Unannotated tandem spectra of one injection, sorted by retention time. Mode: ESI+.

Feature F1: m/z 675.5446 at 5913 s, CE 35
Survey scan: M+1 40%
598.479 18
657.475 100
658.568 86

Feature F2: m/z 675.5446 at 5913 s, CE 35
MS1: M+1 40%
535.492 5
557.369 14
561.614 11
578.766 7
589.559 10
631.248 7
641.501 4
642.476 4
658.468 100
659.601 69

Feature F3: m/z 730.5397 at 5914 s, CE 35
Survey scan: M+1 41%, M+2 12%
575.549 6
589.530 100

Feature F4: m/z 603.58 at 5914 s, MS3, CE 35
176.233 29
178.015 39
190.324 36
204.964 49
219.404 24
245.389 57
249.230 30
263.230 82
264.431 70
265.283 44
266.075 58
275.413 36
277.846 36
320.302 100
321.349 45
339.244 70
340.499 55
489.631 25
528.377 90
529.369 52
530.085 34
547.720 35

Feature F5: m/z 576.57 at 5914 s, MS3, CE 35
172.042 23
175.025 13
189.146 15
199.971 13
235.355 13
239.038 90
239.989 46
242.719 20
244.528 11
245.296 20
263.355 51
264.324 43
265.470 28
277.344 12
313.230 31
314.505 24
319.352 68
320.271 100
338.019 14
423.574 16
484.665 16
502.650 77

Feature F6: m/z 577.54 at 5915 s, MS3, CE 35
175.108 34
175.777 11
180.962 21
238.353 30
239.404 22
245.307 18
246.285 32
247.325 20
250.319 14
263.108 70
278.336 24
298.704 12
313.438 38
314.865 11
319.168 57
320.257 100
323.466 16
332.462 13
372.100 16
502.568 52
520.531 27
558.714 48

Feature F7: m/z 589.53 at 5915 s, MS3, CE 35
172.949 9
175.046 13
187.205 27
189.063 15
199.197 28
203.402 14
221.046 13
232.993 7
245.136 16
249.624 12
253.405 7
261.076 7
263.305 29
283.054 17
300.960 20
319.482 100
335.201 20
339.108 18
347.737 8
497.777 17
515.553 8

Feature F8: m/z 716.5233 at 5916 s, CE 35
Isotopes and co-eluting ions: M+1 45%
575.517 10
576.542 100
577.543 48

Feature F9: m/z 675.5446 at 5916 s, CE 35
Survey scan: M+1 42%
248.140 10
365.299 7
437.354 5
476.533 7
547.464 4
588.445 12
589.824 15
599.205 27
601.261 15
603.581 8
617.130 12
618.620 4
657.529 5
658.613 100
659.667 44

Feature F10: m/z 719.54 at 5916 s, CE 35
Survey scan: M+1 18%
575.575 8
576.595 27
577.592 100
578.544 74

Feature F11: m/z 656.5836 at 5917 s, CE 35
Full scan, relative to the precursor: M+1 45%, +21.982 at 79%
355.320 8
383.431 100
411.465 63
439.385 26
467.489 40
495.424 68
523.574 77
639.339 4

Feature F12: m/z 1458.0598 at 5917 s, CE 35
671.147 78
1286.750 100
1323.993 39
1413.846 53
1440.098 89
1441.078 28

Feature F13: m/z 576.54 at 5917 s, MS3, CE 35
173.003 9
187.013 13
198.959 12
234.701 14
236.141 16
237.464 34
239.240 27
240.279 15
245.265 11
246.339 43
257.788 14
263.323 100
264.203 55
265.251 23
266.043 9
279.387 9
283.132 19
319.467 60
320.538 71
390.428 12
502.586 67
520.719 10

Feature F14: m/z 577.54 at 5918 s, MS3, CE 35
175.116 36
176.102 9
177.152 17
188.983 14
227.236 14
237.972 13
239.152 57
239.994 28
245.417 11
246.666 8
250.137 10
263.167 47
264.269 51
265.351 15
267.169 10
284.320 18
319.489 56
320.436 100
484.597 11
502.642 38
503.789 9
520.614 24

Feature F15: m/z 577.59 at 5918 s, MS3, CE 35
173.313 24
189.154 15
196.143 15
198.867 16
219.267 16
239.419 100
240.190 31
241.333 16
264.198 59
265.498 33
278.594 13
298.470 16
299.262 16
301.359 37
313.498 51
363.634 12
501.569 23
503.533 64
568.764 38

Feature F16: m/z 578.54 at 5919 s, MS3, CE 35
186.153 18
215.336 20
237.363 15
241.388 8
242.051 4
247.247 19
250.094 5
264.189 32
265.289 59
266.254 16
313.185 18
319.200 14
320.423 100
322.221 5
460.743 7
485.473 5
486.770 22
503.661 33
504.622 34

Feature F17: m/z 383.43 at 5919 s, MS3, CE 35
122.960 7
126.967 44
155.222 45
182.985 53
210.986 100

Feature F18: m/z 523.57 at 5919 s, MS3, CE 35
132.735 50
210.000 38
211.054 100
239.278 75
249.104 23

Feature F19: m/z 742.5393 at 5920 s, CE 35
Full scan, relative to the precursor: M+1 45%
601.570 100
602.538 27

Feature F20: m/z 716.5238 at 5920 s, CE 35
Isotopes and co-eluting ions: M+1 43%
576.458 100
577.565 20

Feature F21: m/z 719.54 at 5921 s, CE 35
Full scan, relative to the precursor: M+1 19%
575.747 11
576.716 20
577.633 100
578.597 30

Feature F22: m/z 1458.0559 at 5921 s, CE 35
674.451 19
696.391 7
779.709 7
780.597 94
1030.023 16
1199.126 12
1440.933 100

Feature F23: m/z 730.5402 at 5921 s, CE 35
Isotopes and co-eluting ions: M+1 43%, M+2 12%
575.581 4
589.552 100
590.553 46

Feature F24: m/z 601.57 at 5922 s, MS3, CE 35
177.150 7
185.255 9
191.181 12
203.025 11
218.958 14
227.192 9
233.400 13
245.271 50
247.304 26
249.323 12
263.057 100
265.263 60
301.268 23
311.394 11
319.329 94
321.586 6
323.305 7
387.546 9
405.533 14
527.216 30
528.010 15
545.562 16

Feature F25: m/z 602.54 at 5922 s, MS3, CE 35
175.164 8
177.151 5
192.838 6
199.146 6
202.586 6
247.252 27
263.295 100
264.304 12
265.284 94
266.234 12
301.275 13
319.183 62
320.263 9
321.210 9
324.226 6
339.494 7
413.698 9
417.611 12
509.419 6
527.693 35
528.635 12
545.712 5

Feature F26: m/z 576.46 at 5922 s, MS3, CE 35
165.290 43
235.464 14
239.264 49
241.410 36
242.390 15
248.953 11
263.503 100
319.234 30
320.542 18
336.152 27

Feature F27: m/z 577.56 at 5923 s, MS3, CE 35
163.279 20
189.105 73
205.302 34
212.923 26
221.220 20
222.173 19
226.958 22
237.094 40
239.132 48
240.166 60
245.200 42
246.432 45
263.165 100
264.336 90
265.469 19
266.975 21
303.450 22
313.391 49
319.248 45
320.195 31
321.183 27
503.370 52

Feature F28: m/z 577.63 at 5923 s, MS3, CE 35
190.388 37
191.182 36
196.033 46
237.081 37
240.071 51
264.140 11
267.438 25
302.660 58
320.456 43
321.540 100
375.212 42
502.605 22
521.500 57

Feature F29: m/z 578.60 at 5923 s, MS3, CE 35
176.980 11
187.165 25
208.130 22
235.371 81
237.127 10
238.849 12
240.979 28
253.217 23
264.216 44
265.270 61
266.988 32
313.411 43
314.364 73
319.311 21
320.388 16
321.371 30
337.773 28
342.747 30
504.145 100
522.943 24

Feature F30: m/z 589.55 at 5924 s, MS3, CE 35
174.966 27
187.245 21
191.126 16
195.003 28
213.316 7
221.096 7
247.524 31
249.364 9
252.584 32
253.496 26
263.279 42
265.501 36
283.706 33
313.238 17
319.203 100
327.432 64
329.533 14
335.397 18
472.075 9
515.804 52
533.547 66
571.766 20

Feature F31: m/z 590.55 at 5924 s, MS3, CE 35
167.041 33
173.185 31
185.069 100
189.412 13
191.274 66
209.196 49
221.148 14
223.277 18
236.471 14
245.343 30
250.976 56
252.884 81
263.356 32
264.039 54
273.338 43
291.297 27
312.331 84
320.512 38
322.196 25
327.365 31
534.714 22

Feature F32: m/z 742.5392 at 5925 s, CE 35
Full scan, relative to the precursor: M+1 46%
601.597 100

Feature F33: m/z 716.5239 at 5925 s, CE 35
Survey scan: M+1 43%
575.522 100

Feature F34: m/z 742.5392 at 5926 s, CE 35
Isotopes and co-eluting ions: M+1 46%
601.560 56
602.605 100

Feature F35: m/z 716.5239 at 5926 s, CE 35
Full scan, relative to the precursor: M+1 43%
575.538 100
576.527 11

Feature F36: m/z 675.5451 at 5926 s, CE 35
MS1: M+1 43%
293.303 5
657.533 100

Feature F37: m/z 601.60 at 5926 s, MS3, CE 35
170.592 4
173.235 5
175.195 5
177.299 5
181.240 4
189.422 7
227.277 6
235.152 7
245.311 8
247.195 28
249.420 5
263.306 75
265.380 100
301.309 11
319.322 59
321.228 22
337.307 13
339.379 9
489.693 4
509.612 14
527.590 58

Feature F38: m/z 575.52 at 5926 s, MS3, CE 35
163.280 10
171.165 6
172.915 6
175.185 31
177.168 7
191.107 7
203.296 10
221.255 13
237.394 9
239.085 90
241.226 11
245.199 12
263.303 99
265.115 7
295.441 9
301.333 13
313.449 13
319.344 100
361.709 9
431.401 6
501.510 70
519.375 11

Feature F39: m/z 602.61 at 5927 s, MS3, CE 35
173.268 11
175.220 18
189.102 12
245.453 11
246.346 12
247.514 24
248.214 13
263.165 40
264.298 29
265.344 100
266.315 46
283.163 14
284.280 11
285.485 9
302.278 9
319.286 56
320.414 33
323.998 13
338.302 10
385.727 12
528.582 44
566.679 12

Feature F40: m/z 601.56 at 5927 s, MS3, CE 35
165.733 6
171.119 6
175.049 15
185.280 6
191.207 19
207.294 5
243.388 18
245.334 5
247.265 42
263.134 100
265.359 68
319.393 33
335.468 7
373.245 16
393.186 10
411.523 5
424.730 6
481.609 7
509.567 6
527.811 7
545.644 36
562.743 8

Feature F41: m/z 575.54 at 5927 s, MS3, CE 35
171.116 10
175.172 14
185.113 6
189.033 9
193.178 11
203.305 5
221.292 13
239.118 88
241.189 7
245.272 27
247.330 6
249.057 6
263.193 100
265.197 6
291.424 8
297.177 10
301.496 10
313.457 16
319.449 57
335.219 7
501.595 41
519.500 10

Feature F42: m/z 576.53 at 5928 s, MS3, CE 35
171.214 6
175.104 7
185.312 5
187.240 5
189.298 15
191.075 5
203.125 9
205.256 9
215.117 8
221.204 15
239.199 51
245.232 29
249.236 21
263.304 100
297.490 9
301.299 15
313.287 18
319.407 91
335.221 9
465.644 9
501.546 17
519.415 23

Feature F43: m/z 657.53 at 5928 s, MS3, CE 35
183.971 9
236.382 18
302.719 10
374.606 5
462.123 5
474.357 26
535.078 6
553.320 15
559.463 27
598.487 100

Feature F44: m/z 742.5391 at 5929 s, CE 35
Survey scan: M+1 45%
601.518 100

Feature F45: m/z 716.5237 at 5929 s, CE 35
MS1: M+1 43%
575.514 100

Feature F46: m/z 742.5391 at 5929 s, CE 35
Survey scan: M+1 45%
601.541 88
602.638 100

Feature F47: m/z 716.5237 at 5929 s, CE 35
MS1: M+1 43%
575.546 100
576.526 12

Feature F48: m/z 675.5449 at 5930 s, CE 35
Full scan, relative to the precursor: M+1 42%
350.359 4
598.339 5
656.768 7
657.595 100

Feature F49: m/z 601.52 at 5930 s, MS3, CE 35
174.965 8
188.964 18
209.141 7
219.511 4
223.230 6
245.321 4
247.375 19
263.131 59
265.212 100
277.627 5
279.569 4
301.368 14
303.203 4
319.366 47
321.353 20
323.374 8
339.331 6
429.694 9
509.593 8
527.626 49
545.613 11
583.651 7

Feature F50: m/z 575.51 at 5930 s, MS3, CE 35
175.194 12
177.049 9
191.360 4
199.136 13
213.314 10
237.298 13
239.116 57
245.416 28
263.276 100
283.303 8
295.218 4
301.301 24
313.268 18
319.340 84
361.796 5
465.530 6
483.504 13
501.436 30
519.589 5

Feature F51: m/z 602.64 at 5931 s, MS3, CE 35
173.624 11
200.394 9
205.004 9
247.253 37
248.321 12
263.136 54
263.967 10
265.303 100
266.360 15
301.171 8
319.330 57
320.177 8
321.363 22
323.488 9
339.446 7
340.422 12
398.661 12
412.539 9
510.602 9
527.454 27
528.576 15
545.629 10

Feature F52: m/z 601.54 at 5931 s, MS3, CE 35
175.338 9
178.965 10
185.251 7
189.165 11
192.974 4
199.389 8
201.062 11
227.113 7
245.214 14
247.203 42
263.339 100
265.337 89
301.265 5
319.225 90
321.188 26
381.670 5
439.670 15
509.451 17
527.602 42
545.866 8

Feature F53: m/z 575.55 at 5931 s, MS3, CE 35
167.042 5
174.995 10
185.187 5
189.155 9
205.233 5
207.242 4
221.016 5
235.089 4
239.082 68
245.293 27
249.325 12
263.299 78
264.983 5
277.400 7
297.317 7
301.199 6
313.424 6
319.431 100
335.393 9
483.669 6
501.598 46
519.317 12

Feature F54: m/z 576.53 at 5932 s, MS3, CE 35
191.211 8
203.346 9
217.107 7
221.212 18
229.299 8
235.369 8
239.109 72
245.324 13
263.151 100
264.223 12
277.099 8
279.412 7
284.282 13
297.322 17
301.319 19
313.204 8
319.349 74
361.467 8
484.161 11
501.699 37
502.538 13
519.574 16

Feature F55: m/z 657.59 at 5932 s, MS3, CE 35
474.876 28
502.870 57
598.616 100

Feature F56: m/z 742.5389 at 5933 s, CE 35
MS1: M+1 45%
601.500 100

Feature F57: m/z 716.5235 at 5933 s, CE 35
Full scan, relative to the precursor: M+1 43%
575.520 100

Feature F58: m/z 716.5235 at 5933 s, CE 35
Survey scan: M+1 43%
575.522 100
576.566 8

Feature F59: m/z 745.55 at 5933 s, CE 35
601.505 4
602.646 12
603.549 19
604.547 100

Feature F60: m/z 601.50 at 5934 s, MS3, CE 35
175.009 25
190.974 6
203.007 4
217.151 6
245.161 10
247.172 20
249.185 5
261.295 5
263.233 63
265.288 100
279.246 6
301.294 8
319.341 62
323.535 6
335.161 6
339.309 13
413.689 8
509.705 14
527.521 23
545.434 6

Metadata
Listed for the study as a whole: food metagenome, blank sample
MS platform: LTQ-FT (Thermo Fisher Scientific)
This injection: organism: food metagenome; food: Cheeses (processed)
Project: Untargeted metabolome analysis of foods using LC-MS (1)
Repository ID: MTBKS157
